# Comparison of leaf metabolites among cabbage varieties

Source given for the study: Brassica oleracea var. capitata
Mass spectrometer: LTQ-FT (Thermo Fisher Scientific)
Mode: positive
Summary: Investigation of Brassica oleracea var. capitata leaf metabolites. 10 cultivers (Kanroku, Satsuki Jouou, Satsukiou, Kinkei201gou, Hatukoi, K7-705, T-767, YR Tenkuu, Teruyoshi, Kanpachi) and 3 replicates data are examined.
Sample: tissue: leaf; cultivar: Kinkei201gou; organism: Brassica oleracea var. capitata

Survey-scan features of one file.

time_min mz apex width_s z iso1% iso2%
49.95 615.405 4.7e4 23 - - -
49.95 616.408 3.1e4 23 - - -
49.98 1124.721 3.1e4 30 - - -
49.98 1102.612 1.1e4 16 - - -
49.98 610.296 9.8e3 27 - - -
50.01 1101.556 7.9e3 14 - - -
50.01 1137.834 7.6e3 12 - - -
50.01 1125.763 7.6e3 57 - - -
50.04 382.029 2.9e4 14 - - -
50.04 1118.796 1.2e4 28 - - -
50.04 726.330 9.6e3 41 - - -
50.07 376.021 2.1e4 43 - - -
50.07 378.018 1.7e4 27 - - -
50.07 1125.615 1.5e4 38 - - -
50.07 783.575 1.1e4 18 - - -
50.07 780.483 8.3e3 18 - - -
50.09 611.168 1.0e4 28 - - -
50.09 1140.699 8.7e3 27 - - -
50.12 1136.832 1.3e4 21 - - -
50.12 269.815 1.2e4 12 - - -
50.12 1062.511 1.1e4 16 - - -
50.12 707.482 7.7e3 14 - - -
50.15 1138.847 1.5e4 81 - - -
50.15 311.995 8.2e3 12 - - -
50.18 308.000 3.7e4 21 - - -
50.22 780.538 3.0e4 43 - - -
50.22 512.416 2.2e4 11 - - -
50.22 781.578 1.1e4 52 - - -
50.25 703.214 1.3e4 20 - - -
50.25 1294.758 1.2e4 43 - - -
50.25 1141.583 7.6e3 20 - - -
50.28 308.000 3.6e4 23 - - -
50.28 309.998 2.4e4 13 - - -
50.28 754.546 1.1e4 27 - - -
50.28 381.031 7.9e3 9 - - -
50.31 1102.615 1.3e4 23 - - -
50.31 470.357 1.1e4 21 - - -
50.31 810.437 8.5e3 45 - - -
50.34 382.029 3.4e4 23 - - -
50.34 781.542 1.9e4 45 - - -
50.34 1341.842 1.5e4 27 - - -
50.34 818.414 1.1e4 23 - - -
50.34 1120.652 8.6e3 54 - - -
50.37 780.515 4.4e4 71 1 48 -
50.37 1084.692 3.3e4 286 - - -
50.37 1490.033 1.8e4 56 - - -
50.37 1176.194 1.6e4 27 2 128 -
50.37 235.165 8.2e3 20 - - -
50.37 1082.501 7.4e3 14 - - -
50.39 468.390 2.1e4 14 - - -
50.39 1442.040 1.8e4 27 - - -
50.39 1439.020 1.6e4 27 - - -
50.39 352.260 7.7e3 18 - - -
50.42 1464.122 3.0e4 23 1 77 -
50.42 780.574 2.1e4 81 - - -
50.42 376.051 1.2e4 62 - - -
50.46 732.500 2.5e4 18 1 40 -
50.46 1340.837 2.1e4 27 - - -
50.46 1065.638 1.3e4 29 - - -
50.48 1440.024 1.6e4 18 - - -
50.48 628.172 8.8e3 57 - - -
50.51 1441.037 2.4e4 27 - - -
50.51 1177.199 2.0e4 7 - - -
50.51 1101.766 1.3e4 29 - - -
50.51 780.590 1.1e4 80 1 50 -
50.51 1139.733 7.6e3 27 - - -
50.54 309.998 2.9e4 16 - - -
50.54 497.111 1.2e4 25 - - -
50.57 424.363 1.6e4 11 - - -
50.57 826.541 9.6e3 34 - - -
50.60 781.521 1.5e4 38 - - -
50.60 751.536 1.1e4 27 - - -
50.63 872.555 1.2e4 16 - - -
50.63 614.482 7.4e3 13 - - -
50.66 769.566 2.5e4 27 - - -
50.69 382.029 3.6e4 35 - - -
50.69 1140.581 1.2e4 42 - - -
50.69 773.519 1.1e4 20 - - -
50.73 1092.841 3.0e4 85 - - -
50.73 1146.755 1.2e4 41 - - -
50.73 811.372 1.2e4 9 - - -
50.73 818.914 1.1e4 32 - - -
50.73 871.552 1.0e4 31 - - -
50.73 1114.730 9.4e3 11 - - -
50.73 852.248 7.4e3 14 - - -
50.76 598.491 1.1e4 16 - - -
50.76 768.547 9.4e3 33 - - -
50.79 309.997 2.6e4 11 - - -
50.79 1489.026 1.6e4 78 - - -
50.79 235.185 1.6e4 12 - - -
50.79 235.173 1.2e4 31 - - -
50.81 768.563 5.3e4 30 - - -
50.81 589.483 2.4e4 31 - - -
50.81 930.616 1.3e4 28 - - -
50.81 430.371 1.1e4 44 - - -
50.84 1124.721 3.4e4 48 - - -
50.84 1114.846 1.5e4 40 - - -
50.84 1086.511 1.3e4 21 - - -
50.84 724.458 7.9e3 32 - - -
50.84 610.307 7.9e3 44 - - -
50.87 810.400 3.4e4 36 - - -
50.87 810.372 2.5e4 63 - - -
50.87 1020.754 2.0e4 35 - - -
50.87 709.447 1.4e4 10 - - -
50.87 381.029 1.2e4 32 - - -
50.87 1165.158 1.1e4 19 - - -
50.90 309.997 2.8e4 9 - - -
50.90 998.770 1.9e4 31 - - -
50.90 726.480 1.7e4 22 - - -
50.93 725.495 2.9e4 151 - - -
50.93 1022.771 2.2e4 44 - - -
50.93 1371.384 1.4e4 20 - - -
50.93 595.472 1.3e4 10 - - -
50.93 1220.783 1.2e4 87 - - -
50.93 610.211 8.8e3 77 - - -
50.96 828.657 1.6e4 31 - - -
50.96 1320.771 1.6e4 42 - - -
50.96 643.588 1.1e4 14 - - -
50.96 729.448 9.5e3 19 - - -
50.96 1200.767 8.8e3 12 - - -
50.96 1334.053 8.3e3 7 - - -
50.96 1084.617 7.6e3 10 - - -
50.99 573.487 1.4e4 31 - - -
50.99 1491.040 1.2e4 29 - - -
50.99 1139.848 1.2e4 25 - - -
51.01 280.263 2.6e4 13 - - -
51.01 1093.844 2.3e4 72 - - -
51.01 539.620 1.6e4 15 - - -
51.01 1015.796 1.5e4 15 - - -
51.01 359.753 1.4e4 15 - - -
51.01 1085.695 1.2e4 63 - - -
51.01 1164.654 1.1e4 8 - - -
51.01 1139.697 1.1e4 24 - - -
51.01 610.296 1.0e4 33 - - -
51.01 818.915 9.8e3 22 - - -
51.01 724.465 7.5e3 7 - - -
51.04 702.507 5.5e4 85 - - -
51.04 615.405 3.2e4 22 - - -
51.04 378.018 2.3e4 24 - - -
51.04 616.408 2.1e4 15 - - -
51.04 1319.765 2.1e4 93 - - -
51.04 728.523 1.6e4 120 - - -
51.04 1124.796 8.8e3 28 - - -
51.04 777.233 7.8e3 8 - - -
51.07 702.537 1.7e4 44 - - -
51.07 726.471 1.4e4 18 - - -
51.07 781.542 1.3e4 10 - - -
51.07 630.191 1.3e4 13 - - -
51.07 359.747 1.1e4 10 - - -
51.07 1368.388 1.1e4 17 - - -
51.07 702.476 8.6e3 19 - - -
51.10 377.032 1.8e4 106 - - -
51.10 269.811 1.2e4 8 - - -
51.12 540.947 3.1e4 42 - - -
51.12 390.267 9.6e3 21 - - -
51.15 309.997 3.7e4 7 - - -
51.15 376.021 2.8e4 38 - - -
51.15 266.232 1.4e4 16 - - -
51.15 1123.794 1.1e4 27 - - -
51.15 1060.514 8.4e3 18 - - -
51.18 382.029 3.4e4 10 - - -
51.18 336.326 3.0e4 14 - - -
51.18 1101.768 1.1e4 70 - - -
51.18 1119.767 1.0e4 30 - - -
51.24 639.282 1.8e4 12 - - -
51.24 1441.037 1.8e4 27 1 80 -
51.24 640.286 1.3e4 20 - - -
51.24 556.173 1.0e4 11 - - -
51.24 1101.555 9.2e3 34 - - -
51.27 1464.121 2.4e4 22 1 92 -
51.27 658.510 2.0e4 30 1 46 -
51.27 1495.819 1.6e4 32 - - -
51.27 1341.841 1.6e4 23 - - -
51.27 1102.637 1.2e4 101 - - -
51.27 1088.521 9.9e3 13 - - -
51.30 772.357 1.5e4 9 - - -
51.30 1101.612 1.4e4 68 - - -
51.30 223.477 1.1e4 18 - - -
51.33 655.276 4.9e4 11 1 46 -
51.33 1176.696 2.1e4 23 2 78 -
51.33 236.180 1.8e4 109 - - -
51.36 732.530 6.1e4 30 1 35 -
51.36 732.580 4.5e4 27 - - -
51.36 309.997 3.3e4 13 - - -
51.36 612.208 1.1e4 47 - - -
51.36 1342.843 1.0e4 16 - - -
51.39 1340.839 1.9e4 29 - - -
51.39 754.546 1.3e4 30 - - -
51.39 1118.764 1.2e4 52 - - -
51.39 1107.709 9.3e3 21 - - -
51.42 732.500 1.7e4 23 - - -
51.42 1176.196 1.7e4 23 - - -
51.42 378.049 1.4e4 11 - - -
51.42 595.472 1.2e4 9 - - -
51.42 1084.516 1.1e4 18 - - -
51.42 1123.505 7.3e3 22 - - -
51.45 1104.706 1.3e4 59 - - -
51.45 618.429 1.2e4 14 - - -
51.45 1440.022 1.2e4 14 - - -
51.45 818.414 1.2e4 69 - - -
